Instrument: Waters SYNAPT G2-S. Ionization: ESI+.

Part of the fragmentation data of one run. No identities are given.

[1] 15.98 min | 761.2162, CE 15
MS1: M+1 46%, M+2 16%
| m/z | rel. int. |
|---|---|
| 281.0508 | 100 |
| 282.0526 | 57 |
| 283.0468 | 55 |
| 147.0658 | 39 |
| 343.0138 | 38 |
| 221.0836 | 32 |
| 328.9637 | 32 |
| 342.0182 | 29 |
| 417.0339 | 28 |
| 357.0660 | 27 |
| 207.0331 | 26 |
| 282.0470 | 25 |
| 431.0865 | 22 |
| 341.0145 | 21 |
| 326.9663 | 19 |
| 127.8712 | 18 |
| 341.0214 | 17 |
| 114.9756 | 16 |
| 430.0869 | 13 |
| 505.0970 | 12 |
| 223.0801 | 12 |
| 267.0005 | 12 |
| 415.0363 | 12 |
| 429.0844 | 12 |
| 355.0648 | 11 |
| 343.0215 | 11 |
| 504.1026 | 10 |
| 761.2075 | 10 |
| 283.0590 | 9 |
| 208.0349 | 9 |
| 344.0116 | 8 |
| 222.0905 | 8 |
| 284.0437 | 8 |
| 209.0317 | 8 |
| 506.0983 | 8 |
| 149.0682 | 7 |

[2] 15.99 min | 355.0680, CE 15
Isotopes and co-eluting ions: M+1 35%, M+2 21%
| m/z | rel. int. |
|---|---|
| 113.0904 | 100 |
| 250.9654 | 48 |
| 267.0008 | 45 |
| 267.9968 | 40 |
| 266.9950 | 37 |
| 324.9878 | 32 |
| 341.0176 | 31 |
| 326.9610 | 30 |
| 326.9705 | 25 |
| 268.9990 | 20 |
| 355.0666 | 18 |
| 285.0110 | 12 |
| 268.0056 | 12 |
| 327.0019 | 12 |
| 222.9368 | 11 |
| 318.8618 | 8 |
| 326.9405 | 7 |
| 268.9843 | 7 |
| 233.1208 | 6 |
| 250.9776 | 6 |
| 223.9397 | 6 |
| 252.9450 | 6 |
| 326.9836 | 6 |
| 296.2990 | 5 |
| 285.2611 | 5 |
| 299.1123 | 5 |
| 342.9275 | 5 |
| 281.2270 | 5 |
| 312.9462 | 5 |
| 238.9371 | 5 |
| 287.0077 | 5 |
| 208.2039 | 4 |
| 344.7528 | 4 |
| 251.9627 | 4 |
| 113.1340 | 4 |
| 310.9566 | 4 |

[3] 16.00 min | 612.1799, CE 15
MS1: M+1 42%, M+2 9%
| m/z | rel. int. |
|---|---|
| 281.0477 | 100 |
| 355.0663 | 98 |
| 357.0676 | 96 |
| 221.0859 | 85 |
| 282.0508 | 71 |
| 267.0008 | 71 |
| 147.0671 | 63 |
| 356.0645 | 63 |
| 222.0871 | 49 |
| 355.0744 | 48 |
| 267.9985 | 48 |
| 268.9948 | 45 |
| 356.0726 | 42 |
| 358.0673 | 35 |
| 401.9806 | 28 |
| 284.0478 | 22 |
| 223.0817 | 21 |
| 269.9969 | 19 |
| 402.9854 | 18 |
| 328.9632 | 17 |
| 283.0516 | 14 |
| 209.0338 | 13 |
| 417.0302 | 13 |
| 402.9751 | 12 |
| 153.0702 | 12 |
| 222.0798 | 12 |
| 223.0858 | 11 |
| 283.0443 | 11 |
| 149.0432 | 11 |
| 252.9669 | 11 |
| 265.0188 | 11 |
| 612.1783 | 11 |
| 207.0332 | 10 |
| 400.9819 | 10 |
| 269.0072 | 9 |
| 266.0266 | 9 |

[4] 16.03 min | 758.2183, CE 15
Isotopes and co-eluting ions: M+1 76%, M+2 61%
| m/z | rel. int. |
|---|---|
| 281.0505 | 100 |
| 341.0169 | 43 |
| 282.0514 | 27 |
| 221.0843 | 24 |
| 147.0655 | 23 |
| 207.0326 | 17 |
| 415.0349 | 16 |
| 429.0868 | 15 |
| 326.9645 | 14 |
| 342.0181 | 13 |
| 355.0693 | 13 |
| 758.2203 | 13 |
| 283.0491 | 13 |
| 503.1060 | 12 |
| 266.9972 | 12 |
| 343.0154 | 8 |
| 416.0337 | 7 |
| 430.0881 | 7 |
| 504.1032 | 6 |
| 149.0432 | 5 |
| 356.0731 | 5 |
| 327.9638 | 4 |
| 208.0330 | 4 |
| 324.9870 | 4 |
| 417.0345 | 4 |
| 431.0869 | 3 |
| 545.4622 | 3 |
| 505.1084 | 3 |
| 222.0833 | 3 |
| 148.0668 | 3 |
| 356.0652 | 3 |
| 265.0194 | 3 |
| 344.0145 | 3 |
| 357.0638 | 2 |
| 268.9949 | 2 |
| 504.1127 | 2 |

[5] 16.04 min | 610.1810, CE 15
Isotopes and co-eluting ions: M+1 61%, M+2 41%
| m/z | rel. int. |
|---|---|
| 355.0692 | 100 |
| 266.9987 | 64 |
| 281.0501 | 45 |
| 221.0844 | 42 |
| 356.0711 | 35 |
| 400.9849 | 25 |
| 147.0653 | 23 |
| 357.0683 | 16 |
| 268.0001 | 12 |
| 514.7693 | 11 |
| 326.9664 | 10 |
| 222.0843 | 8 |
| 250.9663 | 7 |
| 415.0367 | 7 |
| 282.0518 | 6 |
| 402.9853 | 6 |
| 222.0918 | 6 |
| 265.0226 | 6 |
| 401.9836 | 6 |
| 149.0443 | 5 |
| 207.0282 | 5 |
| 269.0007 | 5 |
| 489.0610 | 5 |
| 285.0119 | 4 |
| 278.1482 | 4 |
| 283.0445 | 4 |
| 268.9893 | 4 |
| 223.0851 | 3 |
| 251.9681 | 3 |
| 610.1855 | 3 |
| 328.9638 | 3 |
| 267.9917 | 2 |
| 435.6619 | 2 |
| 224.0952 | 2 |
| 223.0771 | 2 |
| 341.0172 | 2 |

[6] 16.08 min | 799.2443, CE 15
| m/z | rel. int. |
|---|---|
| 525.4902 | 100 |
| 523.4669 | 92 |
| 538.4908 | 87 |
| 734.9424 | 54 |
| 551.5074 | 53 |
| 553.5048 | 52 |
| 509.4439 | 51 |
| 266.9969 | 50 |
| 324.0613 | 47 |
| 490.0545 | 42 |
| 523.4777 | 42 |
| 131.0836 | 41 |
| 208.0306 | 37 |
| 413.3416 | 37 |
| 511.3954 | 37 |
| 781.7812 | 37 |
| 195.1484 | 35 |
| 314.8552 | 35 |
| 785.1687 | 34 |
| 546.4561 | 32 |
| 763.6224 | 32 |
| 184.0743 | 31 |
| 640.1668 | 31 |
| 212.8463 | 30 |
| 218.1882 | 30 |
| 491.3614 | 30 |
| 544.4456 | 30 |
| 525.4643 | 29 |
| 672.7033 | 29 |
| 213.1140 | 26 |
| 588.4298 | 26 |
| 773.6461 | 26 |
| 256.2627 | 25 |
| 407.4312 | 25 |
| 553.4835 | 25 |
| 725.8405 | 25 |

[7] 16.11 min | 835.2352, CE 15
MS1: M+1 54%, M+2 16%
| m/z | rel. int. |
|---|---|
| 281.0519 | 100 |
| 355.0702 | 98 |
| 356.0693 | 89 |
| 357.0664 | 81 |
| 221.0854 | 77 |
| 283.0471 | 63 |
| 835.2437 | 39 |
| 343.0123 | 34 |
| 282.0491 | 33 |
| 268.9957 | 33 |
| 266.9980 | 33 |
| 565.5206 | 32 |
| 568.1352 | 30 |
| 207.0329 | 27 |
| 549.4860 | 27 |
| 565.5084 | 23 |
| 358.0635 | 21 |
| 358.0730 | 20 |
| 222.0878 | 20 |
| 342.0176 | 19 |
| 415.0317 | 16 |
| 283.0555 | 15 |
| 341.0165 | 14 |
| 359.0653 | 13 |
| 268.0035 | 13 |
| 400.9837 | 13 |
| 550.4897 | 12 |
| 147.0676 | 12 |
| 223.0778 | 12 |
| 267.9947 | 12 |
| 223.0842 | 12 |
| 209.0316 | 11 |
| 282.0593 | 11 |
| 551.4975 | 11 |
| 326.9723 | 10 |
| 577.5119 | 9 |

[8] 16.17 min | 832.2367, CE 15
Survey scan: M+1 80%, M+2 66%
| m/z | rel. int. |
|---|---|
| 355.0691 | 100 |
| 281.0504 | 65 |
| 221.0843 | 32 |
| 356.0681 | 28 |
| 266.9987 | 26 |
| 341.0163 | 24 |
| 282.0504 | 18 |
| 832.2354 | 17 |
| 147.0662 | 16 |
| 357.0684 | 15 |
| 207.0321 | 13 |
| 222.0840 | 12 |
| 415.0352 | 11 |
| 326.9655 | 11 |
| 429.0866 | 11 |
| 400.9821 | 11 |
| 283.0456 | 9 |
| 267.9991 | 7 |
| 342.0193 | 6 |
| 430.0886 | 5 |
| 149.0443 | 5 |
| 503.1048 | 4 |
| 504.1006 | 4 |
| 223.0803 | 4 |
| 208.0334 | 3 |
| 358.0668 | 3 |
| 268.9943 | 3 |
| 343.0152 | 3 |
| 327.9640 | 3 |
| 416.0312 | 3 |
| 299.0596 | 2 |
| 295.1019 | 2 |
| 131.1288 | 2 |

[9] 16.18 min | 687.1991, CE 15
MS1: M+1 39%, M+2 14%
| m/z | rel. int. |
|---|---|
| 342.0171 | 100 |
| 343.0141 | 87 |
| 341.0164 | 74 |
| 431.0833 | 48 |
| 221.0847 | 39 |
| 207.0319 | 38 |
| 147.0660 | 37 |
| 209.0297 | 34 |
| 222.0851 | 33 |
| 430.0911 | 29 |
| 357.0664 | 28 |
| 345.0107 | 27 |
| 208.0336 | 27 |
| 355.0677 | 25 |
| 402.9859 | 23 |
| 344.0172 | 23 |
| 225.0411 | 22 |
| 326.9823 | 21 |
| 432.0864 | 20 |
| 344.0079 | 19 |
| 223.0852 | 17 |
| 266.9969 | 16 |
| 267.9976 | 15 |
| 281.0548 | 15 |
| 687.1894 | 15 |
| 356.0733 | 15 |
| 358.0643 | 14 |
| 281.0472 | 13 |
| 356.0661 | 13 |
| 429.0886 | 13 |
| 431.0945 | 13 |
| 341.0258 | 12 |
| 430.0816 | 12 |
| 283.0461 | 11 |
| 149.0636 | 11 |
| 282.0479 | 11 |

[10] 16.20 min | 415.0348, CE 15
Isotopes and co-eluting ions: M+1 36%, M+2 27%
| m/z | rel. int. |
|---|---|
| 326.9670 | 100 |
| 326.9593 | 52 |
| 327.9679 | 41 |
| 328.9619 | 35 |
| 327.9615 | 32 |
| 384.9565 | 25 |
| 400.9831 | 24 |
| 415.0352 | 21 |
| 386.9734 | 11 |
| 386.9624 | 10 |
| 145.1006 | 9 |
| 365.9622 | 8 |
| 193.0869 | 7 |
| 400.1807 | 7 |
| 382.9745 | 6 |
| 242.7961 | 6 |
| 240.1128 | 6 |
| 383.9800 | 6 |
| 401.9931 | 6 |
| 131.0860 | 6 |
| 329.7176 | 6 |
| 359.3014 | 6 |
| 163.1113 | 5 |
| 401.3777 | 5 |
| 368.3309 | 5 |
| 136.0754 | 4 |
| 147.0122 | 4 |
| 370.9314 | 4 |
| 297.2839 | 4 |
| 367.4084 | 4 |
| 168.1358 | 4 |
| 330.1685 | 4 |
| 386.9395 | 4 |
| 344.9809 | 4 |
| 390.3718 | 4 |
| 119.0883 | 3 |

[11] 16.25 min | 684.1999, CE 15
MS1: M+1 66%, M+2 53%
| m/z | rel. int. |
|---|---|
| 341.0172 | 100 |
| 429.0877 | 50 |
| 221.0845 | 42 |
| 355.0682 | 38 |
| 207.0330 | 32 |
| 342.0180 | 29 |
| 266.9988 | 27 |
| 281.0512 | 26 |
| 430.0880 | 21 |
| 147.0654 | 16 |
| 343.0149 | 14 |
| 324.9872 | 14 |
| 431.0838 | 13 |
| 684.1983 | 13 |
| 282.0515 | 11 |
| 400.9845 | 10 |
| 283.0466 | 7 |
| 208.0338 | 6 |
| 356.0729 | 6 |
| 268.0002 | 6 |
| 357.0662 | 6 |
| 149.0452 | 6 |
| 222.0844 | 5 |
| 343.0231 | 5 |
| 356.0656 | 4 |
| 209.0294 | 4 |
| 148.0665 | 4 |
| 325.9879 | 4 |
| 475.0010 | 4 |
| 344.0142 | 3 |
| 359.0285 | 3 |
| 326.9866 | 3 |
| 402.9806 | 3 |
| 401.9798 | 3 |
| 265.0195 | 3 |
| 401.9887 | 3 |

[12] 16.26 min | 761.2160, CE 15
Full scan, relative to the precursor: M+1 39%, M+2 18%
| m/z | rel. int. |
|---|---|
| 281.0511 | 100 |
| 283.0497 | 85 |
| 282.0505 | 56 |
| 343.0156 | 50 |
| 341.0164 | 36 |
| 221.0844 | 34 |
| 342.0171 | 33 |
| 147.0651 | 33 |
| 431.0860 | 25 |
| 761.2186 | 22 |
| 416.0386 | 20 |
| 207.0348 | 19 |
| 358.0663 | 16 |
| 417.0347 | 16 |
| 357.0679 | 14 |
| 328.9652 | 13 |
| 356.0723 | 13 |
| 266.9993 | 13 |
| 284.0457 | 13 |
| 149.0468 | 13 |
| 326.9632 | 12 |
| 430.0868 | 11 |
| 355.0662 | 11 |
| 148.0680 | 10 |
| 418.0361 | 10 |
| 223.0784 | 10 |
| 505.0968 | 9 |
| 327.9637 | 8 |
| 222.0836 | 8 |
| 207.0290 | 8 |
| 505.1104 | 8 |
| 149.0629 | 8 |
| 208.0307 | 8 |
| 506.0989 | 7 |
| 415.0365 | 7 |
| 325.9816 | 7 |

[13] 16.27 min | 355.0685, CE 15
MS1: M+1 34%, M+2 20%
| m/z | rel. int. |
|---|---|
| 266.9980 | 100 |
| 250.9696 | 86 |
| 324.9878 | 44 |
| 267.9958 | 29 |
| 326.9606 | 23 |
| 325.9895 | 20 |
| 326.9681 | 16 |
| 327.0038 | 16 |
| 268.9973 | 15 |
| 329.0023 | 15 |
| 314.9371 | 12 |
| 251.9760 | 11 |
| 340.0363 | 11 |
| 267.0368 | 11 |
| 224.9170 | 10 |
| 326.9857 | 10 |
| 341.0144 | 10 |
| 186.1026 | 10 |
| 145.0634 | 10 |
| 323.0081 | 10 |
| 166.9457 | 9 |
| 296.9597 | 9 |
| 251.9654 | 8 |
| 340.1898 | 8 |
| 269.0050 | 8 |
| 149.0251 | 8 |
| 172.1091 | 7 |
| 203.0768 | 7 |
| 297.1191 | 7 |
| 341.9826 | 7 |
| 296.9190 | 7 |
| 222.9381 | 6 |
| 327.1653 | 6 |
| 141.0688 | 6 |
| 209.9141 | 6 |
| 268.9764 | 6 |

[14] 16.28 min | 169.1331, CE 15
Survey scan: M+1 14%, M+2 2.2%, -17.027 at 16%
| m/z | rel. int. |
|---|---|
| 152.0845 | 100 |
| 145.0739 | 98 |
| 167.0750 | 73 |
| 152.0683 | 71 |
| 111.0522 | 67 |
| 127.0521 | 63 |
| 136.0727 | 31 |
| 169.1293 | 27 |

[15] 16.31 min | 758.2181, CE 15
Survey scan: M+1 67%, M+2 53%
| m/z | rel. int. |
|---|---|
| 281.0507 | 100 |
| 341.0173 | 40 |
| 221.0844 | 25 |
| 147.0662 | 23 |
| 207.0326 | 20 |
| 282.0495 | 19 |
| 326.9653 | 17 |
| 429.0868 | 16 |
| 355.0675 | 14 |
| 415.0342 | 13 |
| 342.0175 | 12 |
| 758.2155 | 12 |
| 503.1045 | 12 |
| 266.9987 | 11 |
| 282.0557 | 8 |
| 430.0883 | 7 |
| 416.0347 | 7 |
| 283.0528 | 7 |
| 283.0450 | 6 |
| 222.0847 | 6 |
| 504.1079 | 6 |
| 343.0192 | 5 |
| 343.0109 | 5 |
| 327.9643 | 4 |
| 431.0859 | 4 |
| 148.0653 | 4 |
| 149.0452 | 4 |
| 299.0621 | 3 |
| 417.0336 | 3 |
| 225.0430 | 3 |
| 294.0333 | 3 |
| 517.3198 | 3 |
| 324.9843 | 3 |
| 357.0681 | 3 |
| 223.0831 | 3 |
| 356.0723 | 3 |

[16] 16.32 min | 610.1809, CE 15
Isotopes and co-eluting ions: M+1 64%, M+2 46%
| m/z | rel. int. |
|---|---|
| 355.0689 | 100 |
| 266.9988 | 60 |
| 281.0505 | 54 |
| 221.0843 | 41 |
| 356.0710 | 34 |
| 357.0674 | 22 |
| 400.9850 | 16 |
| 147.0664 | 15 |
| 610.1794 | 13 |
| 282.0495 | 12 |
| 283.0492 | 11 |
| 268.0023 | 9 |
| 326.9642 | 9 |
| 265.0193 | 7 |
| 223.0819 | 7 |
| 401.9866 | 6 |
| 400.9738 | 6 |
| 268.9944 | 6 |
| 415.0380 | 6 |
| 149.0433 | 5 |
| 309.3792 | 5 |
| 267.9955 | 4 |
| 250.9695 | 4 |
| 285.0104 | 4 |
| 328.9628 | 4 |
| 222.0830 | 4 |
| 148.0671 | 3 |
| 207.0305 | 3 |
| 282.0560 | 3 |
| 327.9659 | 3 |
| 266.0197 | 3 |
| 222.0892 | 3 |
| 133.0134 | 3 |
| 358.0739 | 2 |
| 417.0349 | 2 |
| 339.0403 | 2 |

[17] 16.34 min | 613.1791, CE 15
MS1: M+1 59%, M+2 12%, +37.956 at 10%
| m/z | rel. int. |
|---|---|
| 358.0692 | 100 |
| 357.0600 | 96 |
| 266.9995 | 89 |
| 221.0850 | 81 |
| 402.9809 | 77 |
| 357.0742 | 75 |
| 267.9973 | 74 |
| 149.0459 | 67 |
| 355.0713 | 63 |
| 356.0720 | 61 |
| 269.9969 | 60 |
| 282.0524 | 57 |
| 147.0662 | 56 |
| 268.9907 | 54 |
| 164.8839 | 51 |
| 268.9980 | 50 |
| 267.0047 | 42 |
| 355.0641 | 41 |
| 223.0824 | 40 |
| 401.9840 | 40 |
| 223.0901 | 39 |
| 222.0837 | 38 |
| 283.0422 | 37 |
| 356.0631 | 33 |
| 281.0537 | 31 |
| 613.1766 | 31 |
| 281.0458 | 27 |
| 417.0335 | 27 |
| 403.9745 | 27 |
| 444.1895 | 25 |
| 269.0847 | 23 |
| 148.0699 | 23 |
| 300.0651 | 22 |
| 283.0525 | 20 |
| 523.9182 | 19 |
| 267.0193 | 18 |

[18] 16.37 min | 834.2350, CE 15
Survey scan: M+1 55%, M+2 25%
| m/z | rel. int. |
|---|---|
| 355.0684 | 100 |
| 281.0500 | 88 |
| 356.0699 | 76 |
| 221.0831 | 49 |
| 357.0701 | 48 |
| 266.9995 | 41 |
| 282.0513 | 40 |
| 283.0473 | 34 |
| 147.0655 | 30 |
| 341.0181 | 29 |
| 834.2390 | 27 |
| 207.0316 | 26 |
| 222.0851 | 23 |
| 358.0685 | 16 |
| 429.0839 | 15 |
| 357.0617 | 15 |
| 267.9972 | 14 |
| 415.0360 | 13 |
| 268.9974 | 13 |
| 223.0823 | 12 |
| 326.9641 | 12 |
| 149.0446 | 11 |
| 505.1033 | 11 |
| 342.0124 | 10 |
| 343.0152 | 9 |
| 431.0867 | 8 |
| 208.0295 | 7 |
| 402.9784 | 7 |
| 563.4991 | 7 |
| 401.9874 | 7 |
| 504.1088 | 7 |
| 282.0605 | 6 |
| 342.0194 | 6 |
| 209.0268 | 6 |
| 400.9841 | 6 |
| 327.9659 | 6 |

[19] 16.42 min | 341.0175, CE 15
| m/z | rel. int. |
|---|---|
| 326.9655 | 100 |
| 327.9688 | 27 |
| 240.2300 | 16 |
| 296.9141 | 11 |
| 120.9824 | 5 |
| 324.9833 | 4 |
| 211.9131 | 4 |
| 327.9840 | 4 |
| 324.9902 | 4 |
| 325.9718 | 4 |
| 165.0507 | 4 |
| 297.9209 | 3 |
| 294.9420 | 3 |
| 296.2915 | 3 |
| 324.9732 | 3 |
| 252.9843 | 3 |
| 209.9111 | 3 |
| 297.2913 | 3 |
| 326.9912 | 3 |
| 314.9250 | 3 |
| 264.9781 | 3 |
| 174.1252 | 2 |
| 209.0986 | 2 |
| 265.1091 | 2 |
| 325.1010 | 2 |

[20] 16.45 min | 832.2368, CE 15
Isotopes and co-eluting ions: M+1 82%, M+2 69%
| m/z | rel. int. |
|---|---|
| 355.0692 | 100 |
| 281.0505 | 70 |
| 221.0842 | 50 |
| 356.0698 | 34 |
| 266.9981 | 30 |
| 341.0162 | 25 |
| 832.2347 | 19 |
| 147.0648 | 18 |
| 207.0311 | 18 |
| 357.0668 | 16 |
| 282.0506 | 16 |
| 415.0361 | 16 |
| 222.0845 | 13 |
| 326.9640 | 13 |
| 429.0872 | 12 |
| 283.0484 | 10 |
| 400.9822 | 9 |
| 430.0882 | 7 |
| 416.0384 | 6 |
| 342.0162 | 5 |
| 149.0447 | 5 |
| 503.1045 | 4 |
| 295.1044 | 4 |
| 268.0037 | 4 |
| 431.0840 | 4 |
| 343.0107 | 3 |
| 267.9959 | 3 |
| 268.9953 | 3 |
| 401.9838 | 3 |
| 402.9858 | 3 |
| 327.9655 | 3 |
| 299.0664 | 2 |
| 223.0829 | 2 |
| 417.0370 | 2 |
| 324.9869 | 2 |
| 284.0455 | 2 |

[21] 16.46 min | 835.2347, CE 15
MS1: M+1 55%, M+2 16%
| m/z | rel. int. |
|---|---|
| 355.0695 | 100 |
| 357.0660 | 74 |
| 281.0495 | 55 |
| 356.0686 | 53 |
| 283.0469 | 52 |
| 221.0856 | 50 |
| 282.0511 | 49 |
| 268.9948 | 30 |
| 281.0548 | 29 |
| 266.9989 | 26 |
| 835.2376 | 23 |
| 341.0182 | 22 |
| 147.0659 | 19 |
| 414.6930 | 18 |
| 222.0833 | 17 |
| 343.0129 | 16 |
| 356.0792 | 16 |
| 223.0805 | 14 |
| 207.0317 | 14 |
| 358.0648 | 14 |
| 267.9990 | 13 |
| 342.0115 | 13 |
| 326.9644 | 12 |
| 565.5162 | 11 |
| 284.0495 | 11 |
| 342.0184 | 10 |
| 402.9799 | 10 |
| 401.9820 | 8 |
| 343.0193 | 7 |
| 537.4915 | 7 |
| 417.0262 | 7 |
| 125.1646 | 6 |
| 208.0309 | 6 |
| 415.6535 | 6 |
| 579.1257 | 6 |
| 265.0200 | 6 |

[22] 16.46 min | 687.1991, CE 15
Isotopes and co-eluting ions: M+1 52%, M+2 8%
| m/z | rel. int. |
|---|---|
| 341.0175 | 100 |
| 342.0172 | 83 |
| 343.0131 | 80 |
| 431.0871 | 76 |
| 221.0840 | 60 |
| 357.0646 | 51 |
| 355.0686 | 46 |
| 432.0867 | 44 |
| 430.0879 | 40 |
| 402.9845 | 40 |
| 207.0301 | 36 |
| 266.9995 | 35 |
| 343.0237 | 34 |
| 344.0131 | 33 |
| 356.0714 | 29 |
| 281.0515 | 29 |
| 207.0344 | 28 |
| 268.9995 | 25 |
| 429.0871 | 25 |
| 147.0659 | 24 |
| 687.1977 | 20 |
| 223.0813 | 20 |
| 358.0707 | 17 |
| 282.0504 | 17 |
| 148.0677 | 15 |
| 401.9837 | 15 |
| 433.0826 | 13 |
| 268.0005 | 13 |
| 208.0318 | 13 |
| 149.0671 | 13 |
| 216.1289 | 13 |
| 326.9827 | 12 |
| 283.0422 | 12 |
| 209.0311 | 12 |
| 345.0145 | 11 |
| 283.0487 | 11 |

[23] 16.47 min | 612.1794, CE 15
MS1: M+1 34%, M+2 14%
| m/z | rel. int. |
|---|---|
| 356.0679 | 100 |
| 266.9981 | 81 |
| 357.0641 | 77 |
| 355.0698 | 72 |
| 281.0486 | 59 |
| 221.0825 | 57 |
| 268.9956 | 51 |
| 282.0508 | 39 |
| 222.0853 | 30 |
| 267.9959 | 29 |
| 283.0454 | 27 |
| 357.0748 | 26 |
| 268.0015 | 26 |
| 402.9803 | 23 |
| 358.0656 | 19 |
| 281.0552 | 17 |
| 223.0831 | 17 |
| 147.0656 | 16 |
| 207.0333 | 13 |
| 149.0614 | 13 |
| 401.9875 | 12 |
| 327.9665 | 12 |
| 417.0339 | 12 |
| 403.9826 | 10 |
| 612.1760 | 10 |
| 386.9472 | 9 |
| 249.9888 | 9 |
| 400.9762 | 9 |
| 416.0354 | 9 |
| 234.1891 | 8 |
| 295.0998 | 8 |
| 149.0431 | 7 |
| 250.9875 | 7 |
| 148.0693 | 6 |
| 326.9624 | 6 |
| 207.0272 | 6 |

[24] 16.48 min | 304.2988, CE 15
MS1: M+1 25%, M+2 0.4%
| m/z | rel. int. |
|---|---|
| 304.2968 | 100 |
| 250.9686 | 92 |
| 212.2359 | 91 |
| 178.9666 | 37 |
| 266.9976 | 32 |
| 206.1206 | 31 |
| 224.1503 | 30 |
| 262.1759 | 27 |
| 252.9449 | 17 |
| 265.0178 | 17 |
| 248.9956 | 16 |
| 206.1160 | 15 |
| 222.9358 | 15 |
| 120.0819 | 14 |
| 268.9787 | 13 |
| 228.2471 | 13 |
| 213.2419 | 13 |
| 272.1678 | 12 |
| 177.1445 | 10 |
| 198.0911 | 10 |
| 266.1252 | 10 |
| 294.0894 | 10 |
| 150.1263 | 9 |
| 188.1085 | 9 |
| 233.1539 | 9 |
| 204.1008 | 9 |
| 212.2600 | 9 |
| 285.0101 | 9 |
| 184.0753 | 9 |
| 246.0763 | 9 |
| 228.1005 | 8 |
| 254.9442 | 8 |
| 246.1922 | 8 |
| 289.1591 | 8 |
| 222.9308 | 8 |
| 290.1666 | 8 |

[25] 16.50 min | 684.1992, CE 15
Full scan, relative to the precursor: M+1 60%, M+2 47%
| m/z | rel. int. |
|---|---|
| 341.0167 | 100 |
| 429.0863 | 53 |
| 355.0674 | 41 |
| 221.0838 | 36 |
| 207.0321 | 35 |
| 342.0179 | 34 |
| 266.9983 | 30 |
| 281.0500 | 26 |
| 430.0858 | 20 |
| 343.0130 | 19 |
| 324.9855 | 17 |
| 147.0657 | 15 |
| 684.1971 | 14 |
| 356.0707 | 14 |
| 431.0858 | 14 |
| 400.9821 | 12 |
| 268.0004 | 9 |
| 208.0330 | 8 |
| 149.0455 | 8 |
| 282.0530 | 6 |
| 401.9828 | 6 |
| 222.0855 | 6 |
| 357.0674 | 5 |
| 325.9849 | 5 |
| 344.0161 | 5 |
| 283.0468 | 5 |
| 223.0812 | 5 |
| 268.9962 | 4 |
| 402.9795 | 4 |
| 282.0466 | 4 |
| 359.0258 | 4 |
| 432.0860 | 3 |
| 209.0284 | 3 |
| 400.9730 | 3 |
| 148.0686 | 2 |
| 265.0208 | 2 |

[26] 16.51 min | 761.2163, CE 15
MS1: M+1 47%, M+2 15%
| m/z | rel. int. |
|---|---|
| 281.0503 | 100 |
| 283.0487 | 75 |
| 282.0523 | 68 |
| 343.0165 | 42 |
| 147.0660 | 33 |
| 341.0167 | 32 |
| 221.0851 | 27 |
| 761.2150 | 25 |
| 342.0155 | 25 |
| 505.1036 | 22 |
| 266.9985 | 21 |
| 207.0296 | 20 |
| 328.9647 | 18 |
| 417.0290 | 17 |
| 355.0703 | 17 |
| 222.0835 | 17 |
| 431.0827 | 17 |
| 326.9648 | 16 |
| 205.8423 | 16 |
| 344.0146 | 16 |
| 415.0369 | 14 |
| 327.9645 | 14 |
| 506.1040 | 13 |
| 284.0496 | 12 |
| 357.0663 | 12 |
| 429.0868 | 12 |
| 149.0459 | 10 |
| 267.9995 | 10 |
| 148.0651 | 9 |
| 208.0341 | 8 |
| 418.0355 | 8 |
| 504.1034 | 8 |
| 505.0919 | 8 |
| 356.0721 | 8 |
| 325.9833 | 8 |
| 432.0858 | 8 |

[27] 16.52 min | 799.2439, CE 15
| m/z | rel. int. |
|---|---|
| 453.2180 | 100 |
| 178.1192 | 20 |
| 245.2399 | 14 |
| 651.1899 | 13 |
| 255.2318 | 12 |
| 302.3318 | 11 |
| 469.0697 | 11 |
| 689.8350 | 11 |
| 258.2846 | 10 |
| 184.0691 | 10 |
| 186.0705 | 9 |
| 538.4755 | 9 |
| 324.2083 | 8 |
| 341.0201 | 8 |
| 355.0677 | 8 |
| 671.7839 | 8 |
| 671.6576 | 8 |
| 184.0744 | 7 |
| 750.9866 | 7 |
| 797.6445 | 7 |
| 512.8104 | 7 |
| 396.8846 | 6 |
| 526.4851 | 6 |
| 541.0351 | 6 |
| 772.6340 | 6 |
| 355.3146 | 6 |
| 186.8300 | 6 |
| 313.2736 | 6 |
| 115.0543 | 6 |
| 698.0916 | 6 |
| 757.1420 | 6 |
| 131.0843 | 5 |
| 446.3260 | 5 |
| 479.3940 | 5 |
| 689.5921 | 5 |
| 300.2304 | 5 |

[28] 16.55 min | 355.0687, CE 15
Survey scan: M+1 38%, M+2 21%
| m/z | rel. int. |
|---|---|
| 266.9977 | 100 |
| 324.9848 | 92 |
| 326.9673 | 39 |
| 326.9608 | 38 |
| 250.9698 | 33 |
| 341.0154 | 27 |
| 267.9929 | 27 |
| 268.9952 | 26 |
| 327.0015 | 25 |
| 267.0050 | 24 |
| 325.9855 | 19 |
| 311.1971 | 16 |
| 251.9665 | 15 |
| 323.9283 | 15 |
| 222.9336 | 14 |
| 190.9990 | 13 |
| 279.0688 | 13 |
| 286.0071 | 13 |
| 310.9556 | 13 |
| 324.1950 | 12 |
| 355.0679 | 12 |
| 242.1047 | 12 |
| 250.9619 | 11 |
| 271.1315 | 11 |
| 268.2957 | 11 |
| 252.9669 | 10 |
| 120.0793 | 10 |
| 268.9787 | 10 |
| 268.0058 | 10 |
| 269.0134 | 10 |
| 340.1913 | 9 |
| 175.0909 | 9 |
| 326.9795 | 9 |
| 328.3878 | 8 |
| 285.8979 | 8 |
| 334.0876 | 8 |

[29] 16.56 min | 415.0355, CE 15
| m/z | rel. int. |
|---|---|
| 326.9629 | 100 |
| 384.9488 | 23 |
| 327.9647 | 19 |
| 400.9818 | 19 |
| 328.9686 | 14 |
| 345.9774 | 11 |
| 370.9357 | 7 |
| 226.0279 | 6 |
| 387.9730 | 6 |
| 344.9788 | 6 |
| 386.9635 | 6 |
| 149.0251 | 6 |
| 147.0671 | 6 |
| 328.7432 | 5 |
| 154.0776 | 5 |
| 327.0420 | 4 |
| 297.2422 | 4 |
| 324.9854 | 4 |
| 328.9558 | 4 |
| 399.0036 | 4 |
| 351.2857 | 4 |
| 356.9216 | 4 |
| 382.9723 | 4 |
| 328.6750 | 4 |
| 389.3117 | 4 |
| 345.9677 | 4 |
| 297.2793 | 3 |
| 404.9729 | 3 |
| 153.8606 | 3 |
| 149.1174 | 3 |
| 224.1589 | 3 |
| 291.9545 | 3 |
| 370.9436 | 3 |
| 129.0565 | 3 |
| 312.2438 | 3 |
| 386.9738 | 3 |

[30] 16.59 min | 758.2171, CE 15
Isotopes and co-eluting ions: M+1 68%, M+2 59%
| m/z | rel. int. |
|---|---|
| 281.0503 | 100 |
| 341.0168 | 45 |
| 221.0838 | 28 |
| 282.0513 | 24 |
| 207.0319 | 21 |
| 147.0653 | 20 |
| 355.0686 | 17 |
| 415.0345 | 17 |
| 326.9651 | 16 |
| 429.0869 | 15 |
| 283.0483 | 13 |
| 503.1036 | 12 |
| 342.0170 | 10 |
| 266.9982 | 10 |
| 222.0832 | 7 |
| 356.0706 | 7 |
| 758.2090 | 7 |
| 505.1007 | 7 |
| 416.0343 | 6 |
| 504.1046 | 6 |
| 758.2234 | 6 |
| 343.0168 | 6 |
| 324.9857 | 6 |
| 327.9644 | 5 |
| 430.0899 | 5 |
| 265.0192 | 5 |
| 431.0811 | 5 |
| 149.0452 | 5 |
| 417.0315 | 3 |
| 299.0594 | 3 |
| 148.0639 | 3 |
| 400.9841 | 3 |
| 430.0812 | 3 |
| 357.0637 | 2 |
| 208.0342 | 2 |

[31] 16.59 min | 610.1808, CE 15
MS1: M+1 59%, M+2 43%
| m/z | rel. int. |
|---|---|
| 355.0681 | 100 |
| 266.9979 | 68 |
| 221.0846 | 56 |
| 356.0691 | 38 |
| 357.0673 | 37 |
| 281.0483 | 30 |
| 400.9820 | 26 |
| 281.0547 | 22 |
| 267.9992 | 20 |
| 147.0656 | 20 |
| 282.0509 | 17 |
| 610.1851 | 12 |
| 222.0872 | 12 |
| 326.9663 | 12 |
| 207.0314 | 11 |
| 283.0472 | 11 |
| 265.0178 | 10 |
| 268.9974 | 8 |
| 149.0446 | 8 |
| 401.9792 | 7 |
| 415.0352 | 7 |
| 402.9848 | 5 |
| 384.9506 | 4 |
| 358.0706 | 4 |
| 416.0355 | 3 |
| 285.0093 | 3 |
| 268.9791 | 3 |
| 150.0462 | 3 |
| 328.9609 | 3 |
| 341.0147 | 3 |
| 401.9934 | 3 |
| 250.9609 | 3 |
| 341.0215 | 3 |
| 358.0622 | 2 |
| 223.0778 | 2 |
| 496.2174 | 2 |

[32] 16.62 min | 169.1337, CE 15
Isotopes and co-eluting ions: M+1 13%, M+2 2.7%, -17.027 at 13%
| m/z | rel. int. |
|---|---|
| 131.0669 | 100 |
| 169.1298 | 98 |
| 106.0260 | 79 |
| 139.0539 | 79 |
| 128.0368 | 63 |
| 148.8996 | 49 |
| 127.0533 | 37 |
| 111.0910 | 33 |

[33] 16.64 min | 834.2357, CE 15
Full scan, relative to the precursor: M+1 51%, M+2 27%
| m/z | rel. int. |
|---|---|
| 355.0688 | 100 |
| 281.0509 | 80 |
| 356.0688 | 73 |
| 221.0847 | 62 |
| 282.0509 | 46 |
| 357.0680 | 43 |
| 222.0851 | 27 |
| 834.2409 | 26 |
| 266.9989 | 26 |
| 283.0468 | 24 |
| 341.0176 | 24 |
| 207.0300 | 20 |
| 147.0650 | 17 |
| 342.0187 | 12 |
| 400.9842 | 12 |
| 326.9644 | 10 |
| 415.0335 | 10 |
| 343.0178 | 9 |
| 416.0334 | 9 |
| 208.0347 | 9 |
| 429.0878 | 9 |
| 267.9958 | 9 |
| 358.0668 | 9 |
| 268.0023 | 9 |
| 328.9627 | 8 |
| 343.0114 | 8 |
| 327.9642 | 8 |
| 268.9980 | 7 |
| 223.0824 | 7 |
| 503.1010 | 7 |
| 284.0454 | 5 |
| 209.0289 | 5 |
| 417.0316 | 5 |
| 431.0836 | 5 |
| 148.0640 | 5 |
| 430.0819 | 4 |

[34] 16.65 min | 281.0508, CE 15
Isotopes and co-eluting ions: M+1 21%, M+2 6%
| m/z | rel. int. |
|---|---|
| 250.9675 | 100 |
| 267.0006 | 55 |
| 248.9854 | 44 |
| 265.0193 | 43 |
| 190.9981 | 30 |
| 275.9622 | 28 |
| 178.9613 | 26 |
| 202.0533 | 24 |
| 202.9980 | 22 |
| 248.9929 | 22 |
| 267.0172 | 22 |
| 249.9835 | 21 |
| 192.9810 | 19 |
| 249.9928 | 18 |
| 250.9798 | 16 |
| 252.9823 | 15 |
| 201.0459 | 14 |
| 252.2166 | 14 |
| 212.9748 | 13 |
| 158.1335 | 13 |
| 202.0440 | 12 |
| 263.2080 | 12 |
| 252.0050 | 12 |
| 236.9560 | 11 |
| 194.1482 | 11 |
| 267.9952 | 10 |
| 226.1429 | 10 |
| 223.9397 | 10 |
| 129.9041 | 9 |
| 222.9367 | 9 |
| 109.0999 | 9 |
| 240.9472 | 9 |
| 165.1032 | 9 |
| 205.0106 | 9 |
| 252.9582 | 8 |
| 265.0302 | 8 |

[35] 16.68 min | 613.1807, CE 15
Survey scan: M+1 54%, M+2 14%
| m/z | rel. int. |
|---|---|
| 357.0681 | 100 |
| 221.0843 | 62 |
| 283.0461 | 42 |
| 266.9979 | 40 |
| 358.0684 | 35 |
| 267.9985 | 30 |
| 281.0533 | 30 |
| 147.0659 | 28 |
| 268.9963 | 28 |
| 402.9806 | 28 |
| 356.0685 | 27 |
| 282.0556 | 19 |
| 223.0818 | 18 |
| 222.0845 | 18 |
| 401.9880 | 17 |
| 355.0715 | 16 |
| 149.0441 | 15 |
| 283.0518 | 13 |
| 400.9800 | 13 |
| 250.9646 | 12 |
| 403.9846 | 12 |
| 265.0228 | 11 |
| 266.9914 | 9 |
| 328.9555 | 9 |
| 176.1076 | 9 |
| 250.9724 | 9 |
| 207.0316 | 8 |
| 491.0574 | 8 |
| 248.9885 | 8 |
| 269.9989 | 8 |
| 253.9641 | 7 |
| 401.9792 | 7 |
| 133.0849 | 7 |
| 250.9830 | 7 |
| 148.0714 | 6 |
| 613.1755 | 6 |

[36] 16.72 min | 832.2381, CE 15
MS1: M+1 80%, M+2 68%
| m/z | rel. int. |
|---|---|
| 355.0688 | 100 |
| 281.0504 | 79 |
| 221.0840 | 49 |
| 356.0692 | 36 |
| 266.9986 | 29 |
| 341.0166 | 27 |
| 207.0326 | 18 |
| 357.0662 | 17 |
| 832.2355 | 16 |
| 282.0512 | 16 |
| 147.0658 | 15 |
| 400.9839 | 11 |
| 283.0489 | 11 |
| 222.0849 | 10 |
| 429.0884 | 9 |
| 326.9650 | 9 |
| 415.0357 | 8 |
| 342.0166 | 6 |
| 416.0331 | 6 |
| 343.0154 | 6 |
| 149.0457 | 5 |
| 299.0600 | 5 |
| 267.9989 | 4 |
| 223.0820 | 4 |
| 225.0437 | 3 |
| 503.1075 | 3 |
| 324.9863 | 3 |
| 504.1057 | 3 |
| 268.9961 | 3 |
| 208.0299 | 3 |
| 431.0934 | 3 |
| 401.9865 | 3 |
| 285.0088 | 2 |
| 417.0325 | 2 |
| 265.0204 | 2 |

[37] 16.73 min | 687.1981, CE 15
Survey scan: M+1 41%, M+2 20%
| m/z | rel. int. |
|---|---|
| 343.0132 | 100 |
| 341.0174 | 72 |
| 431.0816 | 53 |
| 221.0848 | 47 |
| 207.0327 | 45 |
| 357.0651 | 45 |
| 342.0146 | 40 |
| 147.0661 | 39 |
| 283.0496 | 35 |
| 208.0319 | 33 |
| 431.0930 | 32 |
| 344.0164 | 31 |
| 209.0303 | 28 |
| 355.0695 | 27 |
| 429.0891 | 27 |
| 268.9955 | 26 |
| 281.0504 | 24 |
| 430.0928 | 24 |
| 282.0526 | 23 |
| 223.0826 | 23 |
| 342.0249 | 23 |
| 402.9815 | 17 |
| 344.0079 | 16 |
| 356.0683 | 15 |
| 432.0819 | 15 |
| 222.0827 | 15 |
| 345.0155 | 15 |
| 266.9977 | 15 |
| 687.1918 | 13 |
| 403.9801 | 13 |
| 401.9877 | 12 |
| 326.9833 | 11 |
| 687.2056 | 11 |
| 267.9958 | 11 |
| 430.0825 | 11 |
| 400.9863 | 11 |

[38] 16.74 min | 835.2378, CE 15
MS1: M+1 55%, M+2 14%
| m/z | rel. int. |
|---|---|
| 355.0694 | 100 |
| 357.0676 | 80 |
| 356.0698 | 73 |
| 281.0508 | 71 |
| 283.0488 | 60 |
| 221.0842 | 60 |
| 282.0521 | 44 |
| 266.9991 | 28 |
| 835.2336 | 27 |
| 207.0314 | 26 |
| 222.0844 | 25 |
| 342.0177 | 21 |
| 358.0667 | 20 |
| 267.9949 | 20 |
| 343.0156 | 19 |
| 147.0674 | 18 |
| 328.9615 | 18 |
| 341.0146 | 17 |
| 268.9966 | 16 |
| 223.0874 | 16 |
| 147.0629 | 14 |
| 149.0636 | 13 |
| 149.0449 | 13 |
| 341.0224 | 11 |
| 148.0689 | 11 |
| 208.0330 | 10 |
| 223.0811 | 10 |
| 401.9810 | 9 |
| 402.9835 | 8 |
| 284.0532 | 8 |
| 577.5213 | 8 |
| 429.0852 | 7 |
| 417.0327 | 7 |
| 415.0373 | 7 |
| 550.4859 | 7 |
| 563.4951 | 7 |

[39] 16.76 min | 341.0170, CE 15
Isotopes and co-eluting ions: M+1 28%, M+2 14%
| m/z | rel. int. |
|---|---|
| 326.9669 | 100 |
| 326.9608 | 43 |
| 327.9618 | 22 |
| 324.9849 | 19 |
| 296.9218 | 16 |
| 324.3135 | 13 |
| 240.2304 | 12 |
| 241.2333 | 11 |
| 296.2979 | 8 |
| 128.0603 | 7 |
| 325.9568 | 7 |
| 314.9285 | 7 |
| 297.9107 | 6 |
| 186.9926 | 6 |
| 245.2196 | 6 |
| 324.9943 | 6 |
| 297.2997 | 5 |
| 296.9157 | 5 |
| 212.1010 | 5 |
| 120.9804 | 5 |
| 224.9155 | 5 |
| 308.9572 | 4 |
| 280.9268 | 4 |
| 226.2116 | 4 |
| 206.1937 | 4 |
| 252.9850 | 4 |
| 241.2382 | 4 |
| 163.1494 | 4 |
| 299.0746 | 4 |
| 297.9182 | 4 |
| 200.8589 | 4 |
| 327.9719 | 4 |
| 192.9772 | 3 |
| 200.1350 | 3 |
| 105.0314 | 3 |
| 240.7924 | 3 |

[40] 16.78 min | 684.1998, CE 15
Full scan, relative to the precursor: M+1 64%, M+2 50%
| m/z | rel. int. |
|---|---|
| 341.0172 | 100 |
| 429.0870 | 48 |
| 221.0851 | 35 |
| 355.0685 | 34 |
| 207.0325 | 29 |
| 342.0179 | 27 |
| 266.9979 | 27 |
| 281.0511 | 23 |
| 430.0874 | 21 |
| 147.0662 | 20 |
| 343.0149 | 15 |
| 356.0701 | 14 |
| 400.9825 | 11 |
| 324.9857 | 11 |
| 222.0849 | 9 |
| 208.0317 | 9 |
| 684.1950 | 8 |
| 431.0838 | 7 |
| 267.9998 | 7 |
| 282.0514 | 7 |
| 343.0220 | 6 |
| 401.9834 | 6 |
| 357.0674 | 6 |
| 359.0281 | 5 |
| 325.9861 | 5 |
| 431.0923 | 5 |
| 684.2100 | 4 |
| 223.0638 | 4 |
| 432.0808 | 4 |
| 149.0439 | 4 |
| 326.9815 | 3 |
| 268.9953 | 3 |
| 225.0424 | 3 |
| 402.9861 | 3 |
| 344.0144 | 3 |
| 475.0014 | 3 |
